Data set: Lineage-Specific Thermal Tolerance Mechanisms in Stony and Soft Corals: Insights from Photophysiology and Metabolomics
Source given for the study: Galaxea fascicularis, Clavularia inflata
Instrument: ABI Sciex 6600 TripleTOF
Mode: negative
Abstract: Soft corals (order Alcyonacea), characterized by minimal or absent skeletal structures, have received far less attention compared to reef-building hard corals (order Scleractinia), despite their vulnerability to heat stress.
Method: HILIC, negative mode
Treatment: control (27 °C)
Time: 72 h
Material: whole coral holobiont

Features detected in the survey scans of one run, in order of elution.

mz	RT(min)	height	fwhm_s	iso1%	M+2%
216.032	4.87	7.9e3	9	-	-
258.082	4.87	3.0e3	7	-	-
462.087	4.87	2.3e3	4	38	-
446.093	4.88	2.1e3	6	-	-
274.060	4.88	1.7e3	7	-	-
124.010	4.89	2.3e3	4	-	-
303.064	4.89	2.1e3	3	-	-
139.033	4.90	5.9e3	5	7	-
183.022	4.90	5.8e3	4	-	-
242.095	4.90	4.6e3	4	-	-
155.028	4.90	3.4e3	4	-	-
532.161	4.90	2.2e3	3	-	-
114.936	4.91	4.1e3	91	-	-
268.093	4.93	1.9e4	5	14	-
250.082	4.93	2.6e3	4	-	-
259.012	4.93	1.6e3	6	-	-
854.435	4.94	6.4e3	3	35	-
917.430	4.94	5.2e3	2	36	-
338.125	4.94	2.9e3	3	-	-
474.216	4.94	2.2e3	4	-	-
119.034	4.95	1.4e4	4	5	-
247.062	4.95	1.1e4	2	7	-
223.007	4.95	4.9e3	5	-	-
307.082	4.95	4.0e3	5	-	-
295.117	4.95	2.6e3	5	-	-
158.118	4.95	2.5e3	4	-	-
246.065	4.95	2.5e3	3	-	-
586.318	4.95	2.3e3	4	-	-
233.045	4.95	2.0e3	4	-	-
402.113	4.96	4.9e3	4	9	-
316.095	4.98	2.6e3	2	-	-
405.198	4.98	1.8e3	4	-	-
383.100	4.99	3.3e3	6	-	-
173.056	4.99	2.2e3	3	-	-
158.044	5.00	2.7e3	5	-	-
351.096	5.01	4.0e3	3	-	-
299.080	5.01	2.7e3	4	-	-
315.038	5.02	2.1e3	6	-	-
419.061	5.02	2.1e3	6	27	-
449.201	5.04	4.1e3	3	-	-
283.117	5.05	3.0e3	4	-	-
353.987	5.06	1.5e4	3	12	11
648.343	5.06	1.4e4	4	34	39
114.056	5.06	8.2e3	7	-	-
244.093	5.06	7.1e3	3	-	-
415.126	5.06	5.7e3	5	16	-
865.253	5.06	2.1e3	6	81	-
272.069	5.07	5.8e3	6	12	-
878.522	5.07	4.4e3	4	40	-
695.352	5.08	2.0e3	3	-	-
260.106	5.09	1.9e3	9	-	-
230.077	5.09	1.7e3	4	-	-
274.103	5.10	9.4e3	4	-	-
282.053	5.10	1.8e3	5	-	-
304.032	5.11	1.5e4	4	11	-
642.178	5.11	5.9e3	2	23	-
259.013	5.12	2.6e3	3	13	-
336.059	5.12	1.8e3	4	-	-
468.107	5.13	1.4e4	4	14	-
679.300	5.13	3.7e3	3	26	-
405.112	5.14	3.8e3	4	17	-
245.150	5.15	9.8e3	4	12	-
319.186	5.15	4.1e3	4	-	-
321.165	5.15	2.9e3	4	-	-
200.092	5.16	4.0e3	4	-	-
259.163	5.16	2.6e3	5	-	-
358.069	5.16	1.8e3	9	17	36
253.092	5.18	1.5e4	6	8	3
315.128	5.18	8.5e3	2	8	-
628.361	5.18	3.6e3	5	37	-
514.260	5.18	2.9e3	4	22	-
313.111	5.18	1.6e3	6	-	-
691.358	5.19	5.2e3	3	14	-
668.312	5.19	3.3e3	4	-	-
316.086	5.19	2.2e3	6	-	-
167.020	5.20	8.6e3	3	7	-
452.110	5.20	3.7e3	4	28	-
172.957	5.20	2.3e3	19	-	-
340.060	5.20	2.0e3	9	-	-
295.116	5.21	5.3e3	9	12	-
183.077	5.21	2.4e3	5	-	-
416.129	5.22	6.7e3	4	-	-
337.903	5.22	6.2e3	30	-	-
417.125	5.22	2.3e3	7	-	-
491.135	5.23	1.4e4	5	17	3
428.139	5.23	6.1e3	4	-	-
406.157	5.23	2.5e3	3	-	-
560.870	5.23	2.1e3	22	-	-
339.902	5.24	3.0e3	29	16	-
216.050	5.24	2.7e3	16	-	-
256.093	5.24	2.7e3	3	-	-
454.086	5.24	2.6e3	6	-	-
154.947	5.24	2.2e3	16	-	-
488.158	5.24	1.7e3	4	-	-
241.011	5.24	1.6e3	4	-	-
194.905	5.25	6.2e3	19	-	-
437.071	5.27	1.6e4	6	15	-
455.081	5.27	1.1e4	5	15	4
436.075	5.27	4.0e3	6	-	-
629.348	5.27	2.4e3	4	38	-
